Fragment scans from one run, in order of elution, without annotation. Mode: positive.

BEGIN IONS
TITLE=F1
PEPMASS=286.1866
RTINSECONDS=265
146.063 13
158.061 26
159.069 100
160.074 11
162.055 27
172.076 31
174.054 10
175.063 44
183.067 23
184.077 66
185.082 18
186.077 13
188.073 11
198.092 62
199.096 12
212.106 18
226.121 12
240.138 14
END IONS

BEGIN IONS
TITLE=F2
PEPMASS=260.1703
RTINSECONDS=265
146.061 13
147.068 16
159.070 9
172.077 6
174.058 4
175.063 100
176.063 17
186.057 34
188.072 18
189.071 6
202.090 5
258.153 17
END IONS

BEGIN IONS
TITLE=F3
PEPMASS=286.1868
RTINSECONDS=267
146.059 17
158.060 26
159.069 100
160.074 11
162.055 34
172.074 39
175.063 54
176.070 15
183.068 27
184.076 87
185.083 33
186.081 38
188.071 13
198.090 89
199.096 14
212.108 12
226.122 18
240.139 20
END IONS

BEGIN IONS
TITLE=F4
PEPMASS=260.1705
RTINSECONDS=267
119.076 7
130.066 11
146.059 13
147.070 23
159.070 9
162.056 16
174.058 7
175.062 100
176.075 8
186.057 23
188.074 18
242.145 8
258.148 15
END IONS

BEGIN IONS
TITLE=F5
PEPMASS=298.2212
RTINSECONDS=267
83.115 14
125.068 13
132.078 10
156.073 13
159.071 100
160.039 10
162.053 10
172.075 79
173.085 30
175.059 11
183.068 10
184.078 18
186.090 13
189.067 11
196.072 9
198.084 39
212.109 10
296.199 16
END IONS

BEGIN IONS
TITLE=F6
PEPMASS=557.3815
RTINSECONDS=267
163.061 4
184.070 5
203.113 5
229.152 5
242.065 5
245.130 6
270.184 100
271.192 21
272.199 56
273.192 15
284.196 9
286.177 70
287.181 10
288.195 35
289.195 9
313.035 6
END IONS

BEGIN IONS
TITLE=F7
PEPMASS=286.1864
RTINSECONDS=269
146.060 17
158.060 27
159.068 100
160.075 16
162.055 41
172.075 34
174.055 15
175.063 49
183.069 26
184.076 73
185.081 18
186.082 31
188.069 19
198.091 73
199.094 19
212.108 13
226.121 18
240.137 14
END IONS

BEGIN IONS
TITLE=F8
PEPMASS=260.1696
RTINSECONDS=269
146.063 11
147.067 23
148.075 5
156.041 4
159.062 5
174.054 6
175.062 100
176.066 18
186.058 14
187.065 12
188.073 23
189.070 5
202.079 5
225.051 4
258.149 12
END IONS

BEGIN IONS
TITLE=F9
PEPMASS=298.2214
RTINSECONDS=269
118.063 7
146.062 8
155.142 7
159.069 69
162.042 7
172.076 100
173.077 17
176.064 7
184.070 7
186.090 20
198.086 21
210.095 18
211.103 7
225.108 7
228.102 7
256.271 7
263.101 10
296.200 24
END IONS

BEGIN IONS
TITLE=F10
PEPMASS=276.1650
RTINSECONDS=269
146.062 12
147.067 14
160.067 8
174.079 4
175.063 67
176.070 9
188.070 30
189.073 6
202.087 8
273.201 33
274.183 100
END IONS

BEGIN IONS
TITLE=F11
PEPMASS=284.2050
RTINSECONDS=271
146.064 20
158.059 17
159.069 61
160.075 16
162.055 24
172.077 30
174.058 19
175.065 31
176.071 19
183.069 41
184.076 87
185.084 26
186.055 33
198.091 100
212.108 20
226.125 19
240.136 23
284.202 33
END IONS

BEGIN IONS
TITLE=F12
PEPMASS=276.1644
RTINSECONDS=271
146.055 11
147.068 7
159.072 13
160.072 19
173.083 15
175.063 100
188.075 16
189.079 6
273.206 56
274.188 98
END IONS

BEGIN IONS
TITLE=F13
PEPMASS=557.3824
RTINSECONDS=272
89.046 5
270.186 76
271.188 14
272.199 78
273.205 15
284.206 4
286.182 100
287.185 15
288.197 51
289.202 8
486.939 4
END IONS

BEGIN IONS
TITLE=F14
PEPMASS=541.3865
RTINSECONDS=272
270.184 100
271.189 22
272.200 61
273.203 10
END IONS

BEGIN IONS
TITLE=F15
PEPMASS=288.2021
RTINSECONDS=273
146.060 10
147.067 9
158.060 20
159.069 100
160.072 19
162.056 38
172.075 31
173.081 9
175.062 55
176.068 12
183.067 8
184.076 37
185.080 9
186.085 35
188.072 16
198.091 32
199.093 7
286.181 67
END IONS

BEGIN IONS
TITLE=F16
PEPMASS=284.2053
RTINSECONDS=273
146.064 16
158.061 21
159.068 73
160.073 17
162.055 17
172.075 27
175.063 37
176.070 14
183.066 36
184.075 77
185.082 22
186.059 44
188.069 16
198.090 100
212.110 14
226.120 15
240.137 20
284.202 32
END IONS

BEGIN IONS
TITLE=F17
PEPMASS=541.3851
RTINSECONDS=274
270.186 100
271.187 18
272.203 84
273.206 12
END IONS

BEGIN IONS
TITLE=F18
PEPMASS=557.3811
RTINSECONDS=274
270.186 89
271.189 21
272.201 100
273.203 7
284.193 5
286.183 27
287.179 6
288.195 87
289.206 6
END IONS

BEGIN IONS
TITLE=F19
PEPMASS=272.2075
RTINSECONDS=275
158.060 4
159.069 100
160.073 17
168.082 13
172.077 76
173.081 12
184.077 83
185.082 48
186.089 21
198.091 4
270.186 85
END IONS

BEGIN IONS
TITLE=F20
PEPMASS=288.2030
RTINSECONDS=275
144.044 6
146.060 8
158.061 12
159.069 100
160.072 12
162.056 34
172.075 25
173.080 6
174.058 5
175.063 42
176.069 6
186.087 45
187.096 5
188.071 17
198.093 8
200.104 5
270.185 9
286.180 36
END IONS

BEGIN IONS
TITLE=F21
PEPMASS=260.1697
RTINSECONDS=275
106.071 5
116.049 6
128.059 6
146.063 27
147.070 24
159.069 6
172.074 5
174.058 14
175.064 100
176.070 14
186.056 16
188.068 19
189.076 9
199.920 5
200.100 6
241.154 6
244.123 5
258.154 6
END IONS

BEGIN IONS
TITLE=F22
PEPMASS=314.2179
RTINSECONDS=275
146.059 10
158.057 15
159.070 59
160.072 10
162.053 10
172.076 32
173.075 11
175.064 19
176.065 14
184.074 16
186.090 9
188.075 17
198.092 20
212.111 9
216.104 11
226.114 13
312.190 23
314.214 100
END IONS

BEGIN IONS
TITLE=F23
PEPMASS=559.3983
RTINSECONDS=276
162.053 5
210.095 5
270.187 47
271.192 7
272.200 100
273.207 12
288.197 74
289.198 14
298.207 4
END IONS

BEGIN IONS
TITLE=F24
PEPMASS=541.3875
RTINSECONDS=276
185.083 5
202.098 5
213.090 7
269.258 5
270.185 100
271.181 13
272.201 98
273.205 27
286.183 10
288.206 7
289.183 5
314.210 5
329.972 7
339.124 5
368.455 7
371.151 4
END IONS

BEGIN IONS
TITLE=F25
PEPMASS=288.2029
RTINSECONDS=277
144.045 4
146.059 7
147.069 8
158.060 15
159.069 100
160.073 14
162.056 32
172.075 24
173.080 5
174.055 5
175.064 49
176.070 6
186.088 38
187.090 5
188.071 14
270.188 7
286.182 25
END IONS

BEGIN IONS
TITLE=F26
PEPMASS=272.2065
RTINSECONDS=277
158.060 4
159.069 100
160.069 14
168.081 7
172.076 47
173.080 8
175.062 6
184.075 46
185.083 20
186.085 13
270.185 51
END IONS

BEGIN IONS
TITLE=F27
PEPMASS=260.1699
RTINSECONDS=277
130.063 10
146.059 18
147.067 11
148.069 7
159.072 6
162.054 6
172.070 11
175.063 100
175.203 5
176.065 12
186.059 20
187.083 7
188.071 19
200.109 6
202.080 6
204.169 5
244.054 6
258.149 8
END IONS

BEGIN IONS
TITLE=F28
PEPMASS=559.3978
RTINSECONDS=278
112.142 7
120.094 5
175.065 7
231.019 7
245.110 5
270.188 55
270.278 7
271.182 10
272.200 72
273.208 32
274.198 9
286.182 6
288.197 100
289.204 21
298.216 6
300.201 6
347.153 7
396.905 7
END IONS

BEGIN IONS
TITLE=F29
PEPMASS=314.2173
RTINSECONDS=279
146.075 19
158.059 44
159.068 100
160.073 30
162.054 40
172.077 50
173.078 35
175.064 49
184.076 73
185.076 25
188.074 21
189.076 23
196.080 25
198.089 18
202.083 20
212.103 24
216.098 20
224.107 23
END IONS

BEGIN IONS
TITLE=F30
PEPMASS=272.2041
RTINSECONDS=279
146.062 7
158.064 8
159.070 74
160.070 13
168.080 15
172.077 70
173.081 9
175.062 20
184.077 80
185.083 41
186.085 25
188.073 6
198.095 4
199.100 6
202.089 6
270.184 100
END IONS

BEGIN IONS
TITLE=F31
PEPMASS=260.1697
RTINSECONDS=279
128.044 6
130.064 5
146.063 19
147.068 20
160.064 4
175.062 100
176.073 10
188.069 21
200.073 5
201.075 11
235.086 5
258.149 13
END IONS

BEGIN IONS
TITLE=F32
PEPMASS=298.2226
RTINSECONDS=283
130.063 6
158.060 10
159.068 100
160.073 21
172.076 74
173.081 22
174.081 9
175.064 4
183.067 5
184.075 12
185.081 10
186.092 9
188.070 5
198.091 5
210.092 9
296.200 26
END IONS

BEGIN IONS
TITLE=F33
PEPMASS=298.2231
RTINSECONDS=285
158.062 5
159.068 100
160.073 15
172.076 97
173.082 18
174.086 4
175.065 5
183.068 7
184.077 18
185.086 9
186.088 7
196.075 4
198.092 10
199.098 4
210.091 8
212.105 5
296.203 19
END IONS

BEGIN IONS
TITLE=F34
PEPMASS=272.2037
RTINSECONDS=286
140.002 4
158.078 3
159.068 32
160.069 4
161.065 3
172.074 27
173.079 12
175.061 16
176.065 7
184.077 25
185.080 13
186.073 9
187.085 4
188.069 11
202.089 3
230.118 4
270.183 45
272.200 100
END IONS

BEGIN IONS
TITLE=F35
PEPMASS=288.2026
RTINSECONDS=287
146.061 13
147.068 16
159.067 7
175.064 100
176.067 13
186.056 32
187.059 6
188.071 34
189.077 9
202.086 6
286.181 31
END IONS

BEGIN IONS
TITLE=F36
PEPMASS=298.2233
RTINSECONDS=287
158.060 5
159.069 100
160.074 19
172.075 99
173.081 32
174.085 5
184.075 12
185.080 7
186.087 11
198.091 9
199.098 7
200.109 4
210.091 5
296.198 23
END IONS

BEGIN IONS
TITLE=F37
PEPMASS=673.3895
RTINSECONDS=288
153.125 9
169.048 12
173.016 11
211.130 15
315.102 100
316.110 28
333.111 14
353.139 7
357.189 14
381.263 89
382.262 21
383.270 7
391.163 12
409.179 10
503.244 51
504.241 15
527.315 47
528.312 15
END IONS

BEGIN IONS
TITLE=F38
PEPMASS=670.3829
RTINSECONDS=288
125.140 10
171.135 15
203.091 13
211.134 13
263.040 21
263.132 10
314.062 11
315.108 75
333.114 16
357.192 12
373.131 11
381.256 100
382.287 11
503.242 53
527.316 17
528.334 11
537.223 16
566.106 12
END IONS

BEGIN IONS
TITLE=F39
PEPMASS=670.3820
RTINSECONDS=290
85.032 20
169.035 19
171.135 38
185.016 23
203.019 21
211.129 25
239.090 28
287.116 24
289.201 26
305.111 25
315.105 57
331.153 19
333.115 35
357.183 22
381.261 100
503.245 74
506.183 22
527.322 46
END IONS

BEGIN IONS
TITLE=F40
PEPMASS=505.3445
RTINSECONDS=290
84.094 6
93.070 10
97.067 5
107.091 5
111.118 8
135.117 9
153.129 100
154.124 9
170.157 6
171.137 68
172.137 21
186.020 6
260.173 6
282.287 6
314.175 5
359.275 8
459.268 10
503.290 5
END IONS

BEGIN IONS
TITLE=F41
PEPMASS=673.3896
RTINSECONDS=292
169.054 4
171.135 4
203.016 5
211.130 10
245.037 5
315.105 48
333.123 6
357.188 5
381.261 60
382.264 11
409.174 7
503.247 23
504.245 8
527.317 27
528.315 3
537.225 6
561.289 4
673.380 100
END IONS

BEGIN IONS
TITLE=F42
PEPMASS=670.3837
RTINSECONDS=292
85.031 14
129.052 12
147.066 12
153.123 19
171.137 20
191.024 12
211.128 31
263.048 13
286.176 16
287.116 22
315.106 55
333.108 16
381.261 100
382.288 12
409.165 20
503.247 32
527.322 45
537.225 15
END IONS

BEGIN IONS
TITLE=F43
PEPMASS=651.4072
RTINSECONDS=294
97.068 5
111.044 5
111.116 10
135.117 17
147.066 7
153.055 6
153.128 79
154.129 7
171.066 7
171.138 100
172.143 7
189.150 8
239.092 12
257.099 6
END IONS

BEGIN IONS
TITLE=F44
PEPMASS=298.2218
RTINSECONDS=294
117.061 2
159.068 45
160.074 6
172.079 21
173.082 6
175.060 4
176.073 2
184.077 18
185.083 12
186.093 10
196.081 2
198.095 2
200.100 4
210.099 6
211.090 2
225.128 2
296.203 8
298.218 100
END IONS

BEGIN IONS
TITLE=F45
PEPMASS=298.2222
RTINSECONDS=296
110.072 6
130.064 8
145.070 7
159.069 100
160.064 15
168.077 6
172.076 82
173.084 20
177.065 6
184.076 71
185.084 53
186.092 24
198.085 13
199.091 7
210.088 16
212.098 10
216.105 9
296.203 36
END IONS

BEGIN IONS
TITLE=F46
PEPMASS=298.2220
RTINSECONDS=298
135.084 6
158.059 11
159.067 100
160.072 9
168.079 8
172.074 55
173.078 8
175.060 6
176.073 8
184.076 92
185.082 53
186.100 13
187.092 8
196.073 15
198.088 12
210.088 9
211.097 7
296.199 22
END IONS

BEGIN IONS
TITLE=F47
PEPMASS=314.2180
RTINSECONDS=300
146.062 26
147.066 6
158.060 6
159.068 25
162.056 12
172.076 16
174.056 19
175.063 100
176.068 11
184.076 11
186.062 6
188.072 64
189.075 11
198.092 11
199.091 6
202.084 12
203.099 6
312.222 15
END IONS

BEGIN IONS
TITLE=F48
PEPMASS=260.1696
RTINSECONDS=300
119.076 6
120.080 6
134.064 7
146.058 17
147.069 9
158.062 6
159.070 14
175.062 100
176.069 9
186.071 8
188.068 20
190.094 6
202.089 12
218.784 10
219.171 7
258.152 11
END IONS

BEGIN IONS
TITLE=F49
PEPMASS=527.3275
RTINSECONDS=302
70.075 7
154.136 5
155.095 6
169.046 11
169.124 5
183.100 7
187.063 14
190.024 6
211.131 91
221.101 5
281.131 6
329.155 8
357.187 53
358.197 12
378.979 6
381.261 100
382.258 9
392.675 6
END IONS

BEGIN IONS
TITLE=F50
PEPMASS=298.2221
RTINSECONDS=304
105.069 4
159.067 100
160.080 7
168.081 17
169.090 4
172.076 58
173.084 16
175.062 7
184.076 84
185.085 47
186.088 31
187.091 9
198.093 13
200.113 6
END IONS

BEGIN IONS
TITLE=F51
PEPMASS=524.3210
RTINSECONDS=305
135.124 20
153.125 35
163.159 18
169.051 23
171.139 20
178.015 16
181.150 18
200.064 19
211.130 81
212.132 18
221.100 20
227.092 17
253.088 17
263.107 19
275.105 16
305.123 31
357.184 100
381.263 93
END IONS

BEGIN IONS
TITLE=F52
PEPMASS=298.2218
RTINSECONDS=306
159.068 57
160.071 15
168.081 15
172.076 41
173.082 7
184.076 100
185.083 54
186.088 24
198.090 13
200.109 5
END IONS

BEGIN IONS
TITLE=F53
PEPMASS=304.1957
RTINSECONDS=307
78.047 8
144.089 9
159.065 8
160.071 28
172.075 15
173.075 8
174.054 13
175.062 100
176.073 7
178.044 8
188.072 9
189.073 10
212.225 10
230.118 8
286.175 10
287.180 11
301.233 61
302.235 64
END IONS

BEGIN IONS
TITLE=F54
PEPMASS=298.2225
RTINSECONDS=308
159.068 85
160.070 9
168.081 10
172.076 52
173.080 11
184.076 100
185.082 86
186.090 26
198.091 11
199.093 5
200.106 5
END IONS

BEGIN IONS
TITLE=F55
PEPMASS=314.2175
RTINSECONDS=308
146.061 14
159.068 38
160.074 6
162.056 16
172.075 22
174.053 16
175.062 35
176.068 10
184.079 14
185.084 6
188.071 22
198.092 26
226.126 8
227.090 6
245.107 11
298.216 7
312.213 7
314.214 100
END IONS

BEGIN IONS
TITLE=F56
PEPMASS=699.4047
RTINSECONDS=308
129.056 13
137.129 12
189.154 12
203.023 12
211.128 34
212.132 14
279.136 13
314.130 12
315.106 84
316.099 19
333.111 13
407.274 100
408.282 18
409.290 27
410.323 15
503.238 39
553.329 45
606.134 16
END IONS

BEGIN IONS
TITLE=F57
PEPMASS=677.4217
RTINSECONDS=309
83.045 14
85.026 15
95.087 36
119.083 18
121.066 15
129.058 26
135.118 41
153.053 32
153.129 85
161.131 30
163.149 35
171.138 100
179.146 31
181.169 32
199.176 19
239.089 17
257.103 18
293.122 18
END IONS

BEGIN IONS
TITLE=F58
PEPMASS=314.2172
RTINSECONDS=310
146.062 16
147.066 11
158.061 10
159.069 52
160.079 10
162.056 14
172.076 21
174.056 11
175.060 26
176.072 12
184.076 12
185.083 9
186.084 21
188.073 28
198.089 17
245.109 16
312.196 20
314.213 100
END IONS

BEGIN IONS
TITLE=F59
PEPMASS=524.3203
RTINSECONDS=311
153.125 15
154.120 11
169.046 20
171.144 11
182.991 8
187.063 11
211.131 100
227.095 8
242.167 8
251.134 8
263.114 11
291.214 9
305.130 11
357.187 61
358.188 29
381.258 77
409.185 11
415.240 9
END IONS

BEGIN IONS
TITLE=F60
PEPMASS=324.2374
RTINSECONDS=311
144.051 20
146.030 71
159.069 39
161.089 19
172.072 83
173.085 53
174.041 17
180.041 18
184.069 71
186.084 54
190.032 41
196.090 20
198.092 100
199.096 78
210.095 36
225.121 17
243.059 21
281.175 18
END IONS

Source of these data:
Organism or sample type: Pseudomonas aeruginosa
Mass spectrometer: microTOF LC
Study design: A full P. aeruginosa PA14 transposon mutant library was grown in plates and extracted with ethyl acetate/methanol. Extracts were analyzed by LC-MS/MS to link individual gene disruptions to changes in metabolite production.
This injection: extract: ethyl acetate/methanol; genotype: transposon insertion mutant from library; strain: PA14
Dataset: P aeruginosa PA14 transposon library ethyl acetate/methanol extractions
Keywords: proteomics
MassIVE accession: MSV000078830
